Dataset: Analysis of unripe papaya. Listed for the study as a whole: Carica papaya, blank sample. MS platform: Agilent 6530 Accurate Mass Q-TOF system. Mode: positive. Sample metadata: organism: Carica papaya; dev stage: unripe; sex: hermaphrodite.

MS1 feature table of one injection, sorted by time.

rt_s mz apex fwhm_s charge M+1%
815 152.037 1.3e3 11 - -
816 135.099 1.3e3 12 - -
816 143.009 2.0e3 5 - -
817 128.951 1.4e3 26 - -
817 140.954 1.6e3 10 - -
818 136.061 2.2e3 6 - -
819 158.002 1.8e3 19 - -
819 299.098 3.8e3 5 - -
819 434.240 2.9e3 9 - -
820 151.949 1.7e3 37 - -
821 136.064 1.4e3 2 - -
821 168.050 3.2e3 33 - -
823 419.247 2.3e3 12 1 21
824 206.099 3.5e3 8 - -
826 122.964 2.1e3 195 - -
826 189.073 2.0e3 8 - -
829 434.236 2.3e3 10 - -
829 182.973 1.5e3 6 - -
829 130.965 1.5e3 30 - -
830 419.242 2.2e3 6 - -
831 223.987 1.5e3 5 - -
831 140.955 1.4e3 26 - -
831 152.036 1.2e3 12 - -
834 129.022 1.2e3 13 - -
835 130.067 1.3e3 3 - -
835 128.025 1.2e3 27 - -
835 158.002 1.8e3 20 - -
835 182.972 1.3e3 7 - -
839 223.989 1.6e3 18 - -
839 318.155 1.2e3 4 - -
840 182.975 1.3e3 2 - -
840 168.050 2.9e3 8 - -
841 111.010 2.3e3 68 - -
842 158.001 1.7e3 7 - -
842 151.951 1.9e3 4 - -
843 130.965 1.4e3 6 - -
843 143.001 2.4e3 36 - -
844 135.103 1.6e3 3 - -
846 218.100 1.5e3 6 - -
849 284.074 4.0e3 5 1 18
849 129.021 1.2e3 14 - -
850 420.249 1.2e3 5 - -
851 117.091 1.3e3 12 - -
852 142.999 2.2e3 2 - -
852 182.972 1.5e3 8 - -
854 143.002 2.0e3 1 - -
854 130.965 1.5e3 13 - -
855 158.001 1.6e3 9 - -
858 143.000 2.4e3 15 - -
858 231.169 3.3e3 6 - -
858 117.091 1.3e3 9 - -
859 151.949 1.6e3 22 - -
860 135.101 2.2e3 16 - -
860 59.050 2.6e3 29 - -
860 223.988 1.5e3 9 - -
863 256.189 2.5e3 7 1 22
863 140.953 1.4e3 15 - -
864 168.049 2.9e3 18 - -
868 140.954 1.4e3 2 - -
868 125.986 3.9e3 125 - -
868 223.987 1.7e3 7 - -
872 223.988 1.4e3 10 - -
873 256.191 1.3e3 2 - -
875 198.939 1.2e3 15 - -
876 143.001 2.5e3 47 - -
881 158.001 1.8e3 39 - -
882 111.011 1.8e3 4 - -
882 182.975 1.4e3 1 - -
883 128.024 1.2e3 15 - -
884 112.006 2.4e3 49 - -
885 223.988 1.3e3 3 - -
885 152.036 1.4e3 29 - -
886 272.187 1.3e3 4 - -
886 151.949 1.7e3 59 - -
887 351.100 2.2e3 3 - -
887 167.070 1.4e3 4 - -
888 140.953 1.6e3 4 - -
888 176.049 1.5e3 6 - -
888 111.010 2.2e3 97 - -
888 367.077 1.9e3 4 - -
888 419.246 1.7e3 10 - -
889 221.127 1.4e3 5 - -
889 130.965 1.2e3 28 - -
891 129.021 1.2e3 14 - -
895 135.101 1.6e3 38 - -
896 97.968 2.2e3 44 - -
897 412.280 2.0e3 5 - -
897 140.955 1.4e3 11 - -
897 149.044 1.5e3 13 - -
898 419.247 1.4e3 8 - -
898 128.949 1.2e3 3 - -
898 129.021 1.3e3 9 - -
899 182.972 1.3e3 15 - -
900 277.153 1.3e3 4 - -
900 168.048 2.1e3 2 - -
900 223.989 1.7e3 18 - -
900 149.047 1.3e3 5 - -
900 128.025 1.3e3 7 - -
901 140.953 1.3e3 30 - -
902 312.165 3.4e3 5 1 17
